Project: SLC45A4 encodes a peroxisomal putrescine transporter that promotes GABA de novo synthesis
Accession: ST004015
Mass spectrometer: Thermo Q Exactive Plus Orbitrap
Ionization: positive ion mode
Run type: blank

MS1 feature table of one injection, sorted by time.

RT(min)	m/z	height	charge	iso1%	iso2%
19.42	316.320	3.0e4	-	-	-
19.42	207.124	2.7e4	-	-	-
19.42	304.284	2.1e4	-	-	-
19.42	144.102	2.0e4	-	-	-
19.43	109.101	2.5e4	-	-	-
19.43	350.326	2.4e4	-	-	-
19.43	403.876	2.3e4	-	-	-
19.43	150.063	2.1e4	-	-	-
19.43	527.877	2.1e4	-	-	-
19.44	420.318	2.2e4	-	-	-
19.44	204.940	2.0e4	-	-	-
19.45	181.122	2.3e4	-	-	-
19.46	164.107	2.7e4	-	-	-
19.46	98.060	2.5e4	-	-	-
19.46	105.043	2.2e4	-	-	-
19.47	189.019	3.0e4	-	-	-
19.48	244.263	2.8e4	-	-	-
19.48	307.247	2.8e4	-	-	-
19.48	332.330	2.6e4	-	-	-
19.48	204.102	2.5e4	-	-	-
19.48	289.237	2.2e4	-	-	-
19.48	162.091	2.2e4	-	-	-
19.48	214.253	2.0e4	-	-	-
19.48	316.125	2.6e4	-	-	-
19.49	186.221	2.2e4	-	-	-
19.50	214.983	3.1e4	-	-	-
19.50	203.933	2.0e4	-	-	-
19.52	169.122	2.6e4	-	-	-
19.52	227.164	2.4e4	-	-	-
19.53	250.164	2.3e4	-	-	-
19.53	175.133	2.1e4	-	-	-
19.54	162.091	2.1e4	-	-	-
19.55	356.279	2.1e4	-	-	-
19.56	184.097	2.5e4	-	-	-
19.56	527.877	2.2e4	-	-	-
19.56	254.159	2.1e4	-	-	-
19.58	202.143	2.7e4	-	-	-
19.58	218.110	2.3e4	-	-	-
19.59	85.042	2.1e4	-	-	-
19.60	289.237	2.1e4	-	-	-
19.61	230.916	4.7e4	-	-	-
19.61	243.083	2.9e4	-	-	-
19.61	181.170	2.2e4	-	-	-
19.61	123.117	2.0e4	-	-	-
19.62	141.091	2.6e4	-	-	-
19.63	284.330	2.3e4	-	-	-
19.64	200.164	2.4e4	-	-	-
19.64	266.159	2.3e4	-	-	-
19.65	290.853	2.6e4	-	-	-
19.65	403.232	2.4e4	-	-	-
19.65	208.190	2.2e4	-	-	-
19.66	235.169	2.4e4	-	-	-
19.67	132.065	2.5e4	-	-	-
19.68	532.160	3.4e4	-	-	-
19.69	82.945	2.3e4	-	-	-
19.69	230.175	2.2e4	-	-	-
19.69	318.191	2.7e4	-	-	-
19.69	167.118	2.0e4	-	-	-
19.70	229.068	2.6e4	-	-	-
19.70	422.289	2.3e4	-	-	-
19.70	198.112	2.1e4	-	-	-
19.71	216.159	2.0e4	-	-	-
19.73	141.066	2.1e4	-	-	-
19.76	185.117	2.5e4	-	-	-
19.77	97.065	2.1e4	-	-	-
19.77	125.096	2.1e4	-	-	-
19.80	262.113	2.1e4	-	-	-
19.81	388.253	2.5e4	-	-	-
19.82	317.914	2.3e4	-	-	-
19.82	164.107	2.2e4	-	-	-
19.83	413.265	2.3e4	-	-	-
19.83	235.169	2.1e4	-	-	-
19.84	359.887	3.3e4	-	-	-
19.85	473.264	2.1e4	-	-	-
19.85	181.170	2.2e4	-	-	-
19.85	112.087	2.1e4	-	-	-
19.89	257.099	2.2e4	-	-	-
19.89	173.128	2.0e4	-	-	-
19.91	183.101	2.4e4	-	-	-
19.92	73.065	2.0e4	-	-	-
19.93	356.279	2.1e4	-	-	-
19.94	363.171	2.5e4	-	-	-
19.95	279.093	2.2e4	-	-	-
19.95	275.931	2.1e4	-	-	-
19.97	150.063	2.2e4	-	-	-
19.97	450.340	2.5e4	-	-	-
19.97	231.159	2.1e4	-	-	-
19.97	304.284	2.1e4	-	-	-
19.97	252.928	2.1e4	-	-	-
19.98	403.877	2.5e4	-	-	-
19.99	284.294	2.4e4	-	-	-
19.99	338.253	2.1e4	-	-	-
19.99	383.886	2.1e4	-	-	-
20.01	235.169	2.0e4	-	-	-
20.02	264.180	2.5e4	-	-	-
20.02	227.164	2.2e4	-	-	-
20.04	382.256	2.7e4	-	-	-
20.05	201.204	2.1e4	-	-	-
20.05	102.055	2.0e4	-	-	-
20.08	222.149	2.1e4	-	-	-
20.08	218.110	2.0e4	-	-	-
20.09	289.292	2.8e4	-	-	-
20.09	230.175	2.2e4	-	-	-
20.11	146.081	2.2e4	-	-	-
20.11	192.102	2.2e4	-	-	-
20.11	473.264	2.2e4	-	-	-
20.12	141.066	2.2e4	-	-	-
20.15	161.107	2.3e4	-	-	-
20.17	338.253	2.1e4	-	-	-
20.17	129.018	2.4e4	-	-	-
20.17	106.086	2.1e4	-	-	-
20.20	334.873	2.1e4	-	-	-
20.24	250.902	2.1e4	-	-	-
20.27	188.091	2.1e4	-	-	-
20.28	185.117	2.2e4	-	-	-
20.28	218.110	2.0e4	-	-	-
20.29	266.159	2.1e4	-	-	-
20.30	447.346	2.2e4	-	-	-
20.30	227.164	2.2e4	-	-	-
20.30	75.100	2.0e4	-	-	-
20.31	165.925	3.1e4	-	-	-
20.31	279.093	2.4e4	-	-	-
20.31	384.325	2.3e4	-	-	-
20.32	235.169	2.1e4	-	-	-
20.33	256.190	2.1e4	-	-	-
20.34	254.174	2.1e4	-	-	-
20.35	324.216	2.2e4	-	-	-
20.35	422.289	2.2e4	-	-	-
20.35	416.348	2.2e4	-	-	-
20.39	289.237	2.1e4	-	-	-
20.44	284.331	2.1e4	-	-	-
20.44	134.081	2.0e4	-	-	-
20.45	526.882	2.1e4	-	-	-
20.46	372.318	2.7e4	-	-	-
20.47	447.346	2.1e4	-	-	-
20.47	151.123	2.9e4	-	-	-
20.47	204.102	2.4e4	-	-	-
20.48	204.939	2.9e4	-	-	-
20.49	324.216	2.2e4	-	-	-
20.49	95.086	2.1e4	-	-	-
20.49	230.175	2.0e4	-	-	-
20.51	208.918	2.3e4	-	-	-
20.51	139.018	2.2e4	-	-	-
20.52	165.102	2.1e4	-	-	-
20.53	250.902	2.1e4	-	-	-
20.54	82.945	2.1e4	-	-	-
20.55	422.289	2.1e4	-	-	-
20.55	101.079	3.0e4	-	-	-
20.57	266.232	2.2e4	-	-	-
20.57	142.086	2.2e4	-	-	-
20.58	147.091	2.9e4	-	-	-
20.59	210.133	2.1e4	-	-	-
20.60	192.102	2.2e4	-	-	-
20.60	271.889	3.0e4	-	-	-
20.60	249.185	2.1e4	-	-	-
20.61	210.149	2.1e4	-	-	-
20.62	136.112	2.4e4	-	-	-
20.62	114.066	2.2e4	-	-	-
20.64	404.872	2.4e4	-	-	-
20.64	420.318	2.0e4	-	-	-
20.65	150.063	2.2e4	-	-	-
20.65	312.891	2.0e4	-	-	-
20.66	83.050	2.2e4	-	-	-
20.68	262.113	2.1e4	-	-	-
20.69	317.914	3.1e4	-	-	-
20.69	184.097	2.0e4	-	-	-
20.70	202.143	2.4e4	-	-	-
20.70	250.902	2.2e4	-	-	-
20.70	102.034	2.1e4	-	-	-
20.75	194.153	2.5e4	-	-	-
20.76	202.921	2.4e4	-	-	-
20.78	382.890	3.2e4	-	-	-
20.79	82.945	2.2e4	-	-	-
20.80	339.345	2.1e4	-	-	-
20.80	112.076	2.1e4	-	-	-
20.80	208.918	2.0e4	-	-	-
20.83	447.346	2.3e4	-	-	-
20.85	206.139	2.4e4	-	-	-
20.86	163.933	2.5e4	-	-	-
20.86	526.881	2.1e4	-	-	-
20.88	141.091	2.2e4	-	-	-
20.88	257.099	2.1e4	-	-	-
20.90	101.108	2.4e4	-	-	-
20.91	416.348	2.3e4	-	-	-
20.92	244.263	2.1e4	-	-	-
20.94	383.885	2.8e4	-	-	-
20.94	82.945	2.0e4	-	-	-
20.99	165.102	2.1e4	-	-	-
21.01	229.199	2.1e4	-	-	-
21.02	248.910	2.6e4	-	-	-
21.02	527.877	2.4e4	-	-	-
21.04	144.985	2.2e4	-	-	-
21.06	183.101	2.1e4	-	-	-
21.07	143.118	2.3e4	-	-	-
21.11	314.882	2.3e4	-	-	-
21.11	202.143	2.1e4	-	-	-
21.12	422.289	2.4e4	-	-	-
21.12	250.902	2.3e4	-	-	-
21.16	284.331	2.0e4	-	-	-
21.17	436.341	2.1e4	-	-	-
21.17	183.101	2.1e4	-	-	-
21.19	129.018	2.1e4	-	-	-
21.20	89.116	4.5e4	-	-	-
21.20	91.055	2.1e4	-	-	-
21.20	109.101	2.2e4	-	-	-
21.20	229.068	2.2e4	-	-	-
21.20	208.918	2.2e4	-	-	-
21.22	139.018	2.1e4	-	-	-
21.24	457.303	2.1e4	-	-	-
21.24	210.149	2.3e4	-	-	-
21.25	289.292	2.0e4	-	-	-
21.27	266.923	2.1e4	-	-	-
21.30	286.201	2.1e4	-	-	-
21.32	292.284	2.3e4	-	-	-
21.32	102.055	2.3e4	-	-	-
21.32	202.921	2.1e4	-	-	-
21.33	166.122	2.1e4	-	-	-
21.37	331.208	2.4e4	-	-	-
21.40	372.318	2.1e4	-	-	-
21.48	248.169	2.3e4	-	-	-
21.52	144.985	2.0e4	-	-	-
21.55	452.321	2.0e4	-	-	-
21.56	130.123	2.4e4	-	-	-
21.57	202.143	2.0e4	-	-	-
21.57	129.018	2.0e4	-	-	-
21.59	129.138	2.0e4	-	-	-
21.61	202.921	2.3e4	-	-	-
21.61	279.093	2.1e4	-	-	-
21.65	358.200	2.0e4	-	-	-
21.65	140.107	2.0e4	-	-	-
21.65	139.988	2.0e4	-	-	-
21.66	329.909	2.2e4	-	-	-
21.68	134.081	2.1e4	-	-	-
21.69	422.289	2.3e4	-	-	-
21.81	109.076	2.2e4	-	-	-
21.83	296.243	2.1e4	-	-	-
21.85	416.867	2.1e4	-	-	-
